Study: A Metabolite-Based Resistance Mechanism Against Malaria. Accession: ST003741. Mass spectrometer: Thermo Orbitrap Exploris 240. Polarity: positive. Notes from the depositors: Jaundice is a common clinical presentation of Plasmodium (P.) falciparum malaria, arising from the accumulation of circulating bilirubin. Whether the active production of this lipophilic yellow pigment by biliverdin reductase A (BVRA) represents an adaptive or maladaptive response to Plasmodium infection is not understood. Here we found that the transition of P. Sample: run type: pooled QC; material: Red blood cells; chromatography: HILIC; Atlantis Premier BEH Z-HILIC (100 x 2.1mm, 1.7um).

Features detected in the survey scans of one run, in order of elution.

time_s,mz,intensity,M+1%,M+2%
897,723.144,7.5e4,-,-
898,759.201,1.1e5,-,-
898,798.365,9.1e4,-,-
898,800.049,8.0e4,-,-
898,843.055,7.9e4,-,-
898,891.294,7.3e4,-,-
898,892.291,6.6e4,-,-
898,842.221,6.2e4,-,-
899,896.525,9.9e4,-,-
899,846.886,8.5e4,-,-
899,721.239,7.9e4,-,-
899,800.525,7.2e4,-,-
899,796.313,5.7e4,-,-
900,844.218,1.3e5,54,-
900,395.122,8.0e4,-,-
900,839.609,7.9e4,-,-
900,843.000,6.1e4,-,-
900,887.288,5.1e4,-,-
901,797.947,9.7e4,-,-
901,796.367,7.8e4,-,-
901,723.431,6.8e4,-,-
901,143.997,5.3e4,-,-
902,842.554,1.3e5,-,-
902,721.335,9.0e4,-,-
902,888.115,7.7e4,-,-
902,843.109,7.2e4,-,-
902,846.058,5.9e4,-,-
902,798.000,5.4e4,-,-
902,896.584,5.1e4,-,-
903,798.421,8.9e4,-,-
903,892.528,8.0e4,-,-
903,840.721,6.2e4,-,-
903,714.892,7.2e4,-,-
903,798.105,6.9e4,-,-
903,887.407,6.8e4,-,-
903,842.110,6.8e4,-,-
904,100.112,1.8e5,-,-
904,896.059,1.1e5,-,-
904,891.294,6.3e4,-,-
905,319.072,1.5e5,-,-
905,893.529,1.3e5,-,-
905,845.887,9.6e4,-,-
905,801.314,9.2e4,-,-
905,350.015,8.3e4,-,-
905,796.736,7.5e4,-,-
905,838.942,6.8e4,92,-
905,799.839,6.5e4,-,-
905,794.735,6.2e4,-,-
905,892.880,5.6e4,-,-
905,896.138,5.3e4,140,-
906,375.321,1.5e5,22,-
906,844.887,9.4e4,-,-
906,839.052,8.0e4,-,-
906,891.998,7.5e4,-,-
906,847.053,6.0e4,-,-
906,839.721,6.0e4,-,-
907,799.475,3.9e5,-,-
907,842.832,1.1e5,-,-
907,721.144,5.6e4,-,-
908,723.287,1.1e5,-,-
908,798.632,8.9e4,-,-
908,892.410,7.7e4,-,-
908,850.501,7.5e4,-,-
908,846.940,7.1e4,-,-
908,347.228,6.4e4,-,-
908,838.830,6.4e4,-,-
908,838.219,6.2e4,-,-
909,759.150,1.0e5,-,-
909,840.220,8.9e4,-,-
909,846.996,8.4e4,-,-
909,889.939,7.8e4,-,-
909,890.000,5.9e4,-,-
909,839.277,5.2e4,-,-
910,891.118,2.3e5,-,-
910,891.939,9.7e4,-,-
910,894.586,7.6e4,-,-
910,798.736,7.3e4,-,-
910,891.586,7.0e4,-,-
911,846.885,1.4e5,-,-
911,796.315,1.3e5,-,-
911,799.892,9.8e4,-,-
911,842.277,8.7e4,-,-
911,845.719,7.7e4,-,-
911,844.111,7.3e4,-,-
911,837.385,7.2e4,-,-
911,886.467,6.3e4,-,-
911,839.553,5.3e4,-,-
912,798.210,1.0e5,-,-
912,840.666,7.9e4,-,-
912,800.367,6.3e4,-,-
912,891.705,6.0e4,-,-
912,273.253,6.0e4,-,-
912,840.887,5.6e4,-,-
913,802.364,1.3e5,-,-
913,714.809,1.2e5,-,-
913,894.642,8.8e4,-,-
913,832.199,7.2e4,-,-
913,892.822,6.0e4,-,-
913,846.108,5.8e4,-,-
914,838.274,9.0e4,-,-
